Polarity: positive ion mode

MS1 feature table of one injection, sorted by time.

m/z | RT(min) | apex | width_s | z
159.964 | 0.08 | 1.1e1 | 3 | -
142.966 | 0.10 | 1.3e1 | 6 | -
117.934 | 0.11 | 2.2e1 | 5 | -
118.947 | 0.18 | 1.5e1 | 5 | -
157.998 | 0.18 | 1.1e1 | 7 | -
143.960 | 0.20 | 2.5e1 | 2 | -
130.966 | 0.25 | 4.7e1 | 39 | -
186.959 | 0.27 | 2.6e1 | 6 | -
182.969 | 0.30 | 1.2e1 | 5 | -
145.927 | 0.33 | 2.6e1 | 3 | -
135.942 | 0.34 | 1.0e1 | 3 | -
114.970 | 0.36 | 1.3e1 | 2 | -
107.952 | 0.38 | 8.1e0 | 7 | -
186.955 | 0.39 | 2.9e1 | 8 | -
114.974 | 0.40 | 1.0e1 | 10 | -
145.932 | 0.41 | 2.9e1 | 4 | -
139.964 | 0.43 | 1.0e1 | 3 | -
135.947 | 0.45 | 9.1e0 | 6 | -
145.929 | 0.47 | 2.3e1 | 5 | -
195.915 | 0.47 | 1.0e1 | 3 | -
258.876 | 0.47 | 1.1e1 | 8 | -
186.961 | 0.49 | 2.8e1 | 4 | -
159.961 | 0.52 | 1.2e1 | 6 | -
139.968 | 0.55 | 1.2e1 | 4 | -
182.958 | 0.56 | 1.2e1 | 4 | -
156.962 | 0.57 | 9.1e0 | 5 | -
113.965 | 0.62 | 4.4e1 | 9 | -
114.966 | 0.63 | 1.1e1 | 6 | -
118.944 | 0.63 | 1.2e1 | 3 | -
112.961 | 0.65 | 9.1e0 | 4 | -
112.113 | 0.66 | 1.1e1 | 3 | -
113.962 | 0.67 | 3.1e1 | 6 | -
383.922 | 0.70 | 6.5e1 | 3 | -
441.871 | 0.70 | 6.1e1 | 3 | -
327.897 | 0.70 | 5.3e1 | 2 | -
526.896 | 0.70 | 3.6e1 | 2 | -
132.996 | 0.70 | 2.9e1 | 3 | -
186.958 | 0.70 | 2.4e1 | 3 | -
472.825 | 0.70 | 2.3e1 | 3 | -
156.017 | 0.70 | 1.4e1 | 5 | -
410.920 | 0.71 | 6.2e1 | 3 | -
555.850 | 0.71 | 5.2e1 | 4 | -
330.850 | 0.71 | 4.8e1 | 4 | -
701.773 | 0.71 | 4.7e1 | 2 | -
296.948 | 0.71 | 4.3e1 | 3 | -
149.954 | 0.71 | 3.4e1 | 4 | -
115.987 | 0.71 | 3.0e1 | 3 | -
242.000 | 0.71 | 2.5e1 | 3 | -
105.005 | 0.71 | 2.1e1 | 3 | -
153.036 | 0.71 | 1.5e1 | 4 | -
129.026 | 0.72 | 3.8e1 | 3 | -
100.024 | 0.72 | 2.9e1 | 4 | -
145.938 | 0.72 | 1.9e1 | 4 | -
530.832 | 0.72 | 1.6e1 | 4 | -
153.944 | 0.72 | 1.5e1 | 3 | -
272.944 | 0.73 | 2.4e1 | 3 | -
117.946 | 0.74 | 3.9e1 | 4 | -
1202.425 | 0.78 | 7.0e1 | 2 | -
1118.458 | 0.78 | 6.8e1 | 3 | -
1252.398 | 0.78 | 6.0e1 | 3 | -
714.640 | 0.78 | 5.6e1 | 3 | -
1031.517 | 0.78 | 5.5e1 | 4 | -
1544.253 | 0.78 | 4.1e1 | 2 | -
1352.364 | 0.78 | 3.3e1 | 4 | -
1084.469 | 0.79 | 6.9e1 | 3 | -
1288.371 | 0.79 | 6.6e1 | 2 | -
1458.284 | 0.79 | 6.5e1 | 3 | -
1290.355 | 0.79 | 6.5e1 | 2 | -
1366.362 | 0.79 | 4.7e1 | 3 | -
1005.507 | 0.80 | 5.6e1 | 3 | -
990.516 | 0.80 | 5.1e1 | 4 | -
957.541 | 0.80 | 4.1e1 | 3 | -
176.888 | 0.83 | 3.8e1 | 3 | -
298.990 | 0.84 | 6.1e1 | 4 | -
261.031 | 0.85 | 2.8e1 | 3 | -
608.775 | 0.85 | 2.8e1 | 2 | -
118.085 | 0.87 | 5.0e1 | 2 | -
127.040 | 0.88 | 2.3e1 | 4 | -
114.970 | 0.88 | 1.1e1 | 3 | -
166.915 | 0.90 | 1.6e1 | 4 | -
204.869 | 0.90 | 1.5e1 | 3 | -
175.115 | 0.90 | 9.1e0 | 3 | -
666.166 | 0.93 | 6.8e1 | 3 | -
462.180 | 0.93 | 3.0e1 | 3 | -
1227.364 | 0.94 | 4.8e1 | 4 | -
677.176 | 0.94 | 4.7e1 | 3 | -
204.084 | 0.94 | 3.0e1 | 3 | -
441.092 | 0.95 | 5.8e1 | 3 | -
1080.256 | 0.95 | 4.9e1 | 3 | -
527.149 | 0.95 | 4.5e1 | 4 | -
133.055 | 0.95 | 2.2e1 | 5 | -
136.060 | 0.96 | 6.1e1 | 2 | -
115.039 | 0.96 | 3.0e1 | 7 | -
354.102 | 0.96 | 2.4e1 | 5 | -
293.996 | 0.96 | 2.3e1 | 6 | -
219.101 | 0.96 | 1.6e1 | 5 | -
775.130 | 0.96 | 4.5e1 | 2 | -
836.122 | 0.96 | 3.6e1 | 7 | -
525.660 | 0.96 | 2.1e1 | 3 | -
673.169 | 0.97 | 4.3e1 | 3 | -
777.120 | 0.97 | 3.2e1 | 5 | -
776.107 | 0.98 | 4.5e1 | 2 | -
503.203 | 0.98 | 4.5e1 | 5 | -
495.007 | 0.98 | 3.9e1 | 9 | -
157.010 | 0.98 | 2.3e1 | 8 | -
799.121 | 0.98 | 1.7e1 | 4 | -
859.113 | 0.99 | 7.0e1 | 3 | -
247.047 | 0.99 | 4.5e1 | 4 | -
838.123 | 0.99 | 1.8e1 | 4 | -
397.038 | 1.00 | 3.6e1 | 7 | -
874.058 | 1.00 | 2.6e1 | 3 | -
291.013 | 1.00 | 9.4e0 | 3 | -
460.201 | 1.01 | 5.8e1 | 3 | -
531.060 | 1.01 | 3.1e1 | 8 | -
261.036 | 1.02 | 2.9e1 | 3 | -
138.051 | 1.05 | 1.9e1 | 4 | -
247.039 | 1.06 | 3.6e1 | 6 | -
177.955 | 1.06 | 1.2e1 | 7 | -
141.956 | 1.07 | 2.5e1 | 5 | -
128.951 | 1.07 | 1.3e1 | 5 | -
394.995 | 1.07 | 1.1e1 | 3 | -
277.030 | 1.07 | 5.9e1 | 3 | -
185.005 | 1.08 | 3.6e1 | 6 | -
159.941 | 1.08 | 1.3e1 | 4 | -
545.111 | 1.09 | 1.0e1 | 3 | -
157.011 | 1.10 | 3.0e1 | 6 | -
277.027 | 1.11 | 6.1e1 | 6 | -
205.953 | 1.11 | 3.2e1 | 4 | -
367.998 | 1.11 | 1.4e1 | 4 | -
115.037 | 1.12 | 2.3e1 | 23 | -
531.054 | 1.12 | 1.7e1 | 4 | -
129.014 | 1.12 | 1.2e1 | 7 | -
363.005 | 1.13 | 3.5e1 | 3 | -
247.044 | 1.13 | 2.9e1 | 5 | -
113.964 | 1.14 | 2.4e1 | 8 | -
259.961 | 1.15 | 1.5e1 | 6 | -
276.115 | 1.16 | 6.2e1 | 7 | -
264.016 | 1.17 | 9.1e0 | 4 | -
134.042 | 1.18 | 1.1e1 | 6 | -
127.037 | 1.18 | 1.7e1 | 12 | -
451.032 | 1.18 | 1.3e1 | 4 | -
128.949 | 1.20 | 2.6e1 | 6 | -
133.052 | 1.20 | 9.1e0 | 4 | -
147.078 | 1.23 | 1.6e1 | 2 | -
322.084 | 1.24 | 9.6e0 | 4 | -
104.107 | 1.25 | 4.1e1 | 4 | -
152.056 | 1.26 | 3.2e1 | 3 | -
130.965 | 1.26 | 2.1e1 | 9 | -
396.033 | 1.27 | 1.9e1 | 3 | -
460.203 | 1.29 | 2.5e1 | 2 | -
119.089 | 1.29 | 1.1e1 | 4 | -
406.990 | 1.29 | 1.0e1 | 4 | -
101.025 | 1.29 | 2.0e1 | 4 | -
383.085 | 1.29 | 8.8e0 | 4 | -
136.059 | 1.30 | 4.5e1 | 3 | -
112.047 | 1.30 | 2.0e1 | 3 | -
130.085 | 1.30 | 2.0e1 | 3 | -
145.966 | 1.30 | 1.1e1 | 4 | -
161.090 | 1.32 | 5.4e1 | 3 | -
396.022 | 1.32 | 1.6e1 | 4 | -
157.010 | 1.33 | 2.3e1 | 12 | -
451.040 | 1.33 | 2.0e1 | 3 | -
143.958 | 1.33 | 1.0e1 | 4 | -
643.175 | 1.33 | 9.1e0 | 3 | -
125.024 | 1.34 | 2.1e1 | 6 | -
189.042 | 1.35 | 1.8e1 | 6 | -
463.975 | 1.35 | 1.6e1 | 6 | -
113.964 | 1.37 | 2.6e1 | 9 | -
128.953 | 1.38 | 2.6e1 | 14 | -
222.059 | 1.38 | 2.0e1 | 4 | -
158.958 | 1.39 | 3.9e1 | 16 | -
307.038 | 1.39 | 1.5e1 | 4 | -
114.965 | 1.39 | 1.0e1 | 8 | -
185.004 | 1.40 | 4.7e1 | 7 | -
130.965 | 1.40 | 2.2e1 | 2 | -
104.052 | 1.41 | 2.2e1 | 5 | -
134.036 | 1.42 | 8.8e0 | 5 | -
277.030 | 1.43 | 2.6e1 | 7 | -
118.083 | 1.45 | 9.1e0 | 3 | -
141.016 | 1.47 | 6.9e1 | 3 | -
461.968 | 1.47 | 6.2e1 | 3 | -
123.006 | 1.47 | 2.6e1 | 4 | -
320.139 | 1.47 | 1.9e1 | 3 | -
125.020 | 1.48 | 7.0e1 | 3 | -
143.032 | 1.48 | 6.9e1 | 4 | -
227.014 | 1.48 | 6.2e1 | 4 | -
568.133 | 1.49 | 3.5e1 | 3 | -
148.062 | 1.49 | 1.7e1 | 7 | -
193.031 | 1.49 | 1.6e1 | 4 | -
514.108 | 1.49 | 1.2e1 | 5 | -
130.010 | 1.49 | 9.6e0 | 6 | -
147.031 | 1.50 | 4.1e1 | 3 | -
409.011 | 1.50 | 4.1e1 | 4 | -
673.169 | 1.50 | 3.4e1 | 3 | -
247.131 | 1.50 | 3.2e1 | 3 | -
187.103 | 1.50 | 2.3e1 | 4 | -
441.973 | 1.50 | 1.7e1 | 3 | -
446.978 | 1.50 | 1.1e1 | 4 | -
230.992 | 1.51 | 3.7e1 | 3 | -
348.063 | 1.51 | 2.9e1 | 6 | -
201.957 | 1.51 | 2.9e1 | 4 | -
115.035 | 1.51 | 1.2e1 | 4 | -
189.034 | 1.51 | 1.6e1 | 4 | -
229.151 | 1.52 | 4.7e1 | 6 | -
277.025 | 1.52 | 2.4e1 | 4 | -
128.954 | 1.54 | 2.7e1 | 4 | -
113.963 | 1.56 | 2.8e1 | 16 | -
332.130 | 1.57 | 1.4e1 | 4 | -
130.049 | 1.58 | 3.5e1 | 10 | -
166.073 | 1.58 | 1.3e1 | 4 | -
157.007 | 1.58 | 1.2e1 | 2 | -
211.966 | 1.61 | 2.0e1 | 4 | -
228.970 | 1.62 | 4.1e1 | 5 | -
170.077 | 1.62 | 1.3e1 | 3 | -
112.957 | 1.62 | 1.0e1 | 8 | -
117.936 | 1.63 | 1.0e1 | 5 | -
246.140 | 1.64 | 1.1e1 | 5 | -
297.068 | 1.65 | 9.1e0 | 4 | -
182.073 | 1.66 | 1.0e1 | 3 | -
143.034 | 1.67 | 9.1e0 | 4 | -
130.964 | 1.67 | 2.6e1 | 4 | -
166.060 | 1.67 | 2.5e1 | 4 | -
121.062 | 1.67 | 1.4e1 | 7 | -
145.929 | 1.68 | 1.5e1 | 5 | -
114.971 | 1.68 | 9.1e0 | 6 | -
147.043 | 1.69 | 1.0e1 | 3 | -
229.156 | 1.70 | 1.0e1 | 3 | -
113.959 | 1.71 | 2.6e1 | 6 | -
124.049 | 1.71 | 2.2e1 | 5 | -
514.122 | 1.73 | 1.6e1 | 5 | -
166.054 | 1.73 | 2.2e1 | 4 | -
143.957 | 1.73 | 1.4e1 | 11 | -
141.959 | 1.74 | 5.6e1 | 6 | -
104.106 | 1.74 | 9.1e0 | 5 | -
169.018 | 1.74 | 9.1e0 | 3 | -
130.967 | 1.75 | 2.8e1 | 6 | -
322.580 | 1.76 | 3.3e1 | 4 | -
158.962 | 1.77 | 5.1e1 | 19 | -
141.956 | 1.79 | 7.1e1 | 22 | -
117.934 | 1.79 | 1.5e1 | 8 | -
514.122 | 1.81 | 4.1e1 | 2 | -
130.046 | 1.81 | 3.4e1 | 8 | -
313.564 | 1.81 | 9.1e0 | 4 | -
157.007 | 1.82 | 1.0e1 | 6 | -
186.948 | 1.83 | 1.4e1 | 4 | -
114.967 | 1.83 | 1.2e1 | 5 | -
158.959 | 1.84 | 5.6e1 | 4 | -
113.033 | 1.84 | 6.8e1 | 3 | -
169.011 | 1.84 | 9.1e0 | 5 | -
229.151 | 1.85 | 5.5e1 | 7 | -
130.966 | 1.86 | 3.3e1 | 5 | -
159.024 | 1.86 | 1.1e1 | 3 | -
229.155 | 1.87 | 4.2e1 | 4 | -
616.162 | 1.87 | 1.1e1 | 4 | -
147.042 | 1.88 | 7.0e1 | 4 | -
355.073 | 1.88 | 5.2e1 | 3 | -
119.047 | 1.88 | 4.6e1 | 2 | -
137.082 | 1.88 | 3.6e1 | 3 | -
615.151 | 1.88 | 3.5e1 | 2 | -
275.562 | 1.88 | 1.8e1 | 3 | -
166.061 | 1.89 | 5.3e1 | 4 | -
538.120 | 1.89 | 3.3e1 | 8 | -
217.952 | 1.89 | 2.4e1 | 3 | -
189.952 | 1.90 | 3.3e1 | 3 | -
241.151 | 1.90 | 2.7e1 | 6 | -
219.049 | 1.90 | 1.8e1 | 3 | -
143.956 | 1.93 | 1.4e1 | 4 | -
117.934 | 1.93 | 9.1e0 | 5 | -
169.011 | 1.94 | 4.2e1 | 3 | -
128.952 | 1.94 | 3.2e1 | 5 | -
159.027 | 1.94 | 1.6e1 | 6 | -
116.072 | 1.94 | 1.3e1 | 3 | -
205.033 | 1.95 | 2.4e1 | 3 | -
130.964 | 1.98 | 3.7e1 | 10 | -
247.129 | 1.99 | 2.3e1 | 3 | -
145.929 | 1.99 | 1.5e1 | 4 | -
322.075 | 2.00 | 1.0e1 | 4 | -
241.151 | 2.01 | 2.5e1 | 5 | -
115.960 | 2.01 | 1.0e1 | 8 | -
116.069 | 2.03 | 2.1e1 | 4 | -
159.964 | 2.03 | 1.0e1 | 4 | -
284.098 | 2.06 | 5.0e1 | 3 | -
111.020 | 2.08 | 1.4e1 | 3 | -
112.959 | 2.09 | 1.1e1 | 7 | -
128.951 | 2.10 | 4.1e1 | 10 | -
113.963 | 2.11 | 4.5e1 | 20 | -
171.027 | 2.13 | 1.0e1 | 4 | -
141.956 | 2.14 | 4.8e1 | 8 | -
143.960 | 2.16 | 1.3e1 | 5 | -
130.965 | 2.17 | 4.8e1 | 20 | -
100.508 | 2.19 | 1.0e1 | 4 | -
128.950 | 2.20 | 4.1e1 | 20 | -
186.955 | 2.20 | 2.5e1 | 9 | -
157.997 | 2.22 | 1.4e1 | 5 | -
114.073 | 2.24 | 1.0e1 | 5 | -
141.956 | 2.25 | 4.6e1 | 7 | -
143.956 | 2.26 | 1.0e1 | 4 | -
100.508 | 2.30 | 1.2e1 | 6 | -
143.961 | 2.30 | 1.2e1 | 3 | -
268.105 | 2.30 | 8.1e0 | 4 | -
310.155 | 2.32 | 1.1e1 | 3 | -
388.212 | 2.33 | 1.2e1 | 3 | -
111.020 | 2.34 | 1.5e1 | 9 | -
158.004 | 2.35 | 1.5e1 | 14 | -
141.958 | 2.37 | 4.8e1 | 15 | -
314.180 | 2.38 | 1.5e1 | 2 | -
374.110 | 2.38 | 1.2e1 | 4 | -
186.958 | 2.38 | 2.7e1 | 18 | -
186.953 | 2.39 | 2.5e1 | 5 | -
128.952 | 2.44 | 3.6e1 | 5 | -
169.048 | 2.45 | 3.1e1 | 4 | -
117.936 | 2.45 | 1.2e1 | 4 | -
111.016 | 2.46 | 1.7e1 | 9 | -
114.970 | 2.46 | 1.4e1 | 4 | -
112.958 | 2.50 | 1.1e1 | 6 | -
452.169 | 2.51 | 1.6e1 | 2 | -
189.955 | 2.52 | 2.5e1 | 3 | -
130.965 | 2.58 | 4.6e1 | 14 | -
195.118 | 2.58 | 1.0e1 | 3 | -
186.959 | 2.61 | 2.8e1 | 7 | -
128.952 | 2.63 | 4.4e1 | 7 | -
114.967 | 2.63 | 1.1e1 | 4 | -
384.115 | 2.64 | 6.5e1 | 3 | -
145.928 | 2.64 | 1.7e1 | 6 | -
404.151 | 2.65 | 2.2e1 | 4 | -
169.046 | 2.65 | 1.2e1 | 4 | -
155.030 | 2.66 | 2.0e1 | 2 | -
261.035 | 2.66 | 1.9e1 | 4 | -
281.148 | 2.68 | 4.6e1 | 2 | -
112.954 | 2.71 | 1.0e1 | 4 | -
130.968 | 2.73 | 3.8e1 | 6 | -
145.927 | 2.73 | 1.9e1 | 4 | -
141.958 | 2.74 | 4.1e1 | 29 | -
177.056 | 2.76 | 9.1e0 | 3 | -
111.020 | 2.77 | 1.9e1 | 10 | -
308.084 | 2.78 | 3.3e1 | 4 | -
259.038 | 2.79 | 4.8e1 | 3 | -
114.967 | 2.85 | 1.2e1 | 8 | -
203.137 | 2.86 | 5.2e1 | 2 | -
159.026 | 2.86 | 2.5e1 | 5 | -
233.152 | 2.87 | 2.3e1 | 5 | -
156.962 | 2.89 | 1.0e1 | 3 | -
111.018 | 2.91 | 1.6e1 | 5 | -
179.129 | 2.91 | 1.1e1 | 5 | -
112.955 | 2.93 | 1.7e1 | 5 | -
135.095 | 2.93 | 1.6e1 | 5 | -
114.970 | 2.93 | 1.3e1 | 6 | -
115.962 | 2.94 | 1.1e1 | 14 | -
235.059 | 2.99 | 1.3e1 | 3 | -
169.975 | 2.99 | 8.6e0 | 6 | -
139.976 | 3.01 | 9.1e0 | 5 | -
130.966 | 3.03 | 4.5e1 | 21 | -
186.955 | 3.05 | 3.4e1 | 10 | -
117.939 | 3.05 | 1.2e1 | 4 | -
113.963 | 3.06 | 6.1e1 | 97 | -
112.019 | 3.09 | 1.0e1 | 3 | -
128.947 | 3.10 | 4.0e1 | 4 | -
112.961 | 3.10 | 9.1e0 | 4 | -
229.154 | 3.12 | 4.9e1 | 6 | -
115.966 | 3.14 | 8.5e0 | 4 | -
700.135 | 3.15 | 1.6e1 | 6 | -
145.929 | 3.15 | 1.0e1 | 5 | -
117.938 | 3.16 | 9.0e0 | 4 | -
114.968 | 3.18 | 1.4e1 | 5 | -
141.958 | 3.19 | 3.4e1 | 16 | -
112.958 | 3.21 | 1.3e1 | 7 | -
307.163 | 3.22 | 3.9e1 | 3 | -
420.146 | 3.22 | 1.5e1 | 5 | -
165.050 | 3.23 | 1.7e1 | 3 | -
145.922 | 3.23 | 1.1e1 | 4 | -
483.042 | 3.24 | 3.3e1 | 4 | -
787.173 | 3.25 | 2.5e1 | 2 | -
111.017 | 3.26 | 2.5e1 | 12 | -
130.965 | 3.28 | 5.6e1 | 19 | -
130.003 | 3.28 | 9.1e0 | 7 | -
111.981 | 3.30 | 1.2e1 | 6 | -
338.080 | 3.31 | 2.4e1 | 4 | -
159.960 | 3.32 | 1.0e1 | 6 | -
156.968 | 3.34 | 1.0e1 | 5 | -
757.206 | 3.35 | 3.7e1 | 2 | -
205.091 | 3.35 | 1.1e1 | 6 | -
128.950 | 3.37 | 5.2e1 | 50 | -
524.746 | 3.38 | 1.5e1 | 3 | -
581.142 | 3.38 | 1.2e1 | 4 | -
110.013 | 3.38 | 1.1e1 | 6 | -
141.958 | 3.39 | 4.2e1 | 13 | -
112.011 | 3.40 | 1.1e1 | 10 | -
130.006 | 3.41 | 9.4e0 | 5 | -
111.020 | 3.42 | 2.4e1 | 4 | -
147.044 | 3.42 | 1.7e1 | 5 | -
169.973 | 3.46 | 9.1e0 | 5 | -
117.933 | 3.47 | 1.3e1 | 5 | -
186.955 | 3.48 | 3.2e1 | 7 | -
112.015 | 3.48 | 9.1e0 | 7 | -
110.019 | 3.48 | 9.1e0 | 6 | -
611.145 | 3.50 | 5.2e1 | 3 | -
114.974 | 3.51 | 1.4e1 | 10 | -
100.505 | 3.51 | 9.1e0 | 9 | -
128.950 | 3.53 | 4.3e1 | 19 | -
111.986 | 3.53 | 1.4e1 | 6 | -
